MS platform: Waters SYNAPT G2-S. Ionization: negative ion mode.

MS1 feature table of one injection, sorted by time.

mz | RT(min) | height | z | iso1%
371.239 | 8.78 | 1.3e3 | - | -
297.240 | 8.78 | 1.2e3 | - | -
473.275 | 8.78 | 8.8e2 | 1 | 41
489.269 | 8.78 | 4.4e2 | - | -
240.927 | 8.78 | 1.6e2 | - | -
113.024 | 8.78 | 1.6e2 | - | -
343.244 | 8.84 | 4.7e2 | - | -
321.206 | 8.84 | 3.5e2 | - | -
260.914 | 8.84 | 3.0e2 | - | -
176.895 | 8.84 | 2.4e2 | - | -
396.885 | 8.92 | 6.6e2 | - | -
283.107 | 8.92 | 2.8e2 | - | -
464.872 | 8.92 | 2.4e2 | - | -
309.171 | 8.98 | 6.1e2 | - | -
351.216 | 8.98 | 2.4e2 | - | -
222.839 | 8.98 | 1.7e2 | - | -
532.855 | 8.98 | 1.6e2 | - | -
398.881 | 9.05 | 3.2e2 | - | -
326.185 | 9.05 | 2.1e2 | - | -
264.158 | 9.11 | 9.3e2 | - | -
407.180 | 9.11 | 8.2e2 | - | -
309.151 | 9.11 | 3.2e2 | - | -
330.896 | 9.11 | 2.9e2 | - | -
306.819 | 9.11 | 2.2e2 | - | -
196.904 | 9.17 | 2.1e2 | - | -
307.191 | 9.25 | 2.1e3 | 1 | 22
353.196 | 9.25 | 3.8e2 | - | -
384.855 | 9.25 | 3.0e2 | - | -
194.923 | 9.25 | 2.6e2 | - | -
341.201 | 9.31 | 8.0e2 | - | -
328.899 | 9.31 | 6.4e2 | - | -
439.267 | 9.31 | 3.0e2 | - | -
263.100 | 9.31 | 3.0e2 | - | -
111.009 | 9.31 | 1.9e2 | - | -
326.899 | 9.39 | 7.9e2 | - | -
258.913 | 9.39 | 6.0e2 | - | -
294.828 | 9.39 | 3.6e2 | - | -
542.815 | 9.39 | 3.3e2 | - | -
332.840 | 9.39 | 2.8e2 | - | -
178.050 | 9.45 | 1.2e3 | - | -
394.885 | 9.45 | 7.5e2 | - | -
183.014 | 9.45 | 5.9e2 | - | -
426.826 | 9.45 | 5.7e2 | - | -
421.220 | 9.45 | 4.7e2 | - | -
309.168 | 9.45 | 4.6e2 | - | -
177.903 | 9.45 | 4.0e2 | - | -
478.841 | 9.45 | 3.7e2 | - | -
195.049 | 9.45 | 2.8e2 | - | -
698.772 | 9.45 | 2.5e2 | - | -
118.932 | 9.45 | 2.4e2 | - | -
772.699 | 9.45 | 2.4e2 | - | -
752.724 | 9.45 | 2.3e2 | - | -
822.637 | 9.45 | 2.2e2 | - | -
102.957 | 9.53 | 1.6e3 | - | -
342.869 | 9.53 | 9.3e2 | - | -
358.842 | 9.53 | 6.7e2 | - | -
272.880 | 9.53 | 6.0e2 | - | -
636.800 | 9.53 | 5.3e2 | - | -
766.756 | 9.53 | 4.8e2 | - | -
199.850 | 9.53 | 4.5e2 | - | -
662.727 | 9.53 | 3.8e2 | - | -
784.735 | 9.53 | 3.6e2 | - | -
840.690 | 9.53 | 3.3e2 | - | -
292.983 | 9.53 | 3.1e2 | - | -
256.844 | 9.53 | 3.0e2 | - | -
165.041 | 9.53 | 3.0e2 | - | -
491.351 | 9.53 | 2.7e2 | - | -
831.649 | 9.53 | 2.3e2 | - | -
128.035 | 9.53 | 2.3e2 | - | -
274.882 | 9.58 | 1.0e3 | - | -
377.267 | 9.58 | 7.8e2 | - | -
216.853 | 9.58 | 7.6e2 | - | -
181.991 | 9.58 | 7.1e2 | - | -
222.839 | 9.58 | 6.9e2 | - | -
374.900 | 9.58 | 5.5e2 | - | -
308.913 | 9.58 | 5.3e2 | - | -
782.729 | 9.58 | 4.6e2 | - | -
191.018 | 9.58 | 4.0e2 | - | -
832.733 | 9.58 | 3.8e2 | - | -
184.915 | 9.58 | 3.3e2 | - | -
740.835 | 9.58 | 3.2e2 | - | -
154.946 | 9.58 | 3.1e2 | - | -
704.712 | 9.58 | 2.2e2 | - | -
181.070 | 9.58 | 2.1e2 | - | -
605.869 | 9.58 | 1.9e2 | - | -
194.904 | 9.64 | 1.3e3 | - | -
333.131 | 9.64 | 1.3e3 | - | -
190.927 | 9.64 | 9.7e2 | - | -
306.820 | 9.64 | 9.7e2 | - | -
410.856 | 9.64 | 8.0e2 | - | -
206.897 | 9.64 | 6.3e2 | - | -
746.777 | 9.64 | 4.6e2 | - | -
630.788 | 9.64 | 3.7e2 | - | -
442.887 | 9.64 | 3.5e2 | - | -
686.726 | 9.64 | 3.0e2 | - | -
264.965 | 9.64 | 2.9e2 | - | -
622.837 | 9.64 | 2.8e2 | - | -
458.775 | 9.64 | 2.6e2 | - | -
762.669 | 9.64 | 2.5e2 | - | -
180.898 | 9.64 | 2.5e2 | - | -
196.023 | 9.64 | 2.4e2 | - | -
412.856 | 9.64 | 2.1e2 | - | -
250.839 | 9.64 | 2.1e2 | - | -
238.834 | 9.72 | 1.6e3 | - | -
578.771 | 9.72 | 5.3e2 | - | -
374.817 | 9.72 | 4.4e2 | - | -
714.743 | 9.72 | 4.1e2 | - | -
756.814 | 9.72 | 2.7e2 | - | -
477.188 | 9.72 | 2.3e2 | - | -
610.722 | 9.72 | 2.2e2 | - | -
485.866 | 9.72 | 2.0e2 | - | -
442.800 | 9.78 | 6.1e2 | - | -
390.877 | 9.78 | 5.5e2 | - | -
494.813 | 9.78 | 5.0e2 | - | -
526.762 | 9.78 | 4.7e2 | - | -
798.701 | 9.78 | 4.6e2 | - | -
594.741 | 9.78 | 3.9e2 | - | -
594.830 | 9.78 | 3.7e2 | - | -
662.734 | 9.78 | 3.0e2 | - | -
680.790 | 9.78 | 2.7e2 | - | -
187.941 | 9.78 | 2.6e2 | - | -
510.873 | 9.78 | 2.0e2 | - | -
172.940 | 9.78 | 1.8e2 | - | -
431.185 | 9.86 | 8.7e2 | - | -
183.011 | 9.86 | 6.0e2 | - | -
510.785 | 9.86 | 5.2e2 | - | -
712.736 | 9.86 | 4.2e2 | - | -
646.755 | 9.86 | 3.9e2 | - | -
574.770 | 9.86 | 3.0e2 | - | -
317.947 | 9.86 | 2.7e2 | - | -
702.708 | 9.86 | 2.7e2 | - | -
840.673 | 9.86 | 2.6e2 | - | -
213.037 | 9.86 | 2.5e2 | - | -
586.785 | 9.86 | 2.2e2 | - | -
254.807 | 9.86 | 2.2e2 | - | -
191.055 | 9.86 | 1.8e2 | - | -
323.186 | 9.92 | 1.6e3 | 1 | 21
458.859 | 9.92 | 6.2e2 | - | -
678.790 | 9.92 | 6.0e2 | - | -
526.845 | 9.92 | 5.7e2 | - | -
135.894 | 9.92 | 5.4e2 | - | -
672.844 | 9.92 | 4.9e2 | - | -
814.671 | 9.92 | 4.0e2 | - | -
433.182 | 9.92 | 3.5e2 | - | -
365.135 | 9.92 | 3.4e2 | - | -
748.774 | 9.92 | 2.8e2 | - | -
322.793 | 9.92 | 2.6e2 | - | -
721.767 | 9.92 | 2.4e2 | - | -
385.934 | 9.92 | 2.1e2 | - | -
200.857 | 10.00 | 2.0e3 | - | -
136.891 | 10.00 | 1.2e3 | - | -
804.721 | 10.00 | 9.4e2 | - | -
312.832 | 10.00 | 5.9e2 | - | -
824.789 | 10.00 | 5.6e2 | - | -
290.856 | 10.00 | 5.4e2 | - | -
846.706 | 10.00 | 5.3e2 | - | -
201.858 | 10.00 | 5.2e2 | - | -
730.714 | 10.00 | 4.8e2 | - | -
588.886 | 10.00 | 4.7e2 | - | -
806.722 | 10.00 | 4.1e2 | - | -
562.796 | 10.00 | 3.8e2 | - | -
720.688 | 10.00 | 3.2e2 | - | -
198.863 | 10.00 | 2.8e2 | - | -
786.658 | 10.00 | 2.8e2 | - | -
157.931 | 10.00 | 1.6e2 | - | -
114.949 | 10.00 | 1.4e2 | - | -
610.805 | 10.06 | 8.4e2 | - | -
328.806 | 10.06 | 6.0e2 | - | -
364.855 | 10.06 | 5.3e2 | - | -
830.651 | 10.06 | 4.4e2 | - | -
432.187 | 10.06 | 3.7e2 | - | -
746.688 | 10.06 | 3.4e2 | - | -
502.831 | 10.06 | 3.4e2 | - | -
486.863 | 10.06 | 3.4e2 | - | -
662.816 | 10.06 | 3.3e2 | - | -
376.898 | 10.06 | 2.6e2 | - | -
534.788 | 10.06 | 2.3e2 | - | -
728.699 | 10.06 | 2.2e2 | - | -
742.674 | 10.06 | 2.0e2 | - | -
244.974 | 10.11 | 3.9e2 | - | -
299.146 | 10.11 | 3.2e2 | - | -
128.928 | 10.19 | 1.4e3 | - | -
296.870 | 10.19 | 5.5e2 | - | -
668.756 | 10.19 | 5.3e2 | - | -
722.763 | 10.19 | 4.4e2 | - | -
738.735 | 10.19 | 4.2e2 | - | -
574.758 | 10.19 | 4.0e2 | - | -
754.709 | 10.19 | 3.9e2 | - | -
470.886 | 10.19 | 3.0e2 | - | -
212.909 | 10.25 | 8.9e2 | - | -
694.764 | 10.25 | 6.6e2 | - | -
520.901 | 10.25 | 6.3e2 | - | -
670.750 | 10.25 | 3.7e2 | - | -
808.817 | 10.25 | 2.7e2 | - | -
804.635 | 10.25 | 2.0e2 | - | -
101.934 | 10.33 | 1.3e3 | - | -
374.812 | 10.33 | 4.9e2 | - | -
448.811 | 10.33 | 3.2e2 | - | -
256.899 | 10.33 | 2.8e2 | - | -
684.734 | 10.33 | 2.8e2 | - | -
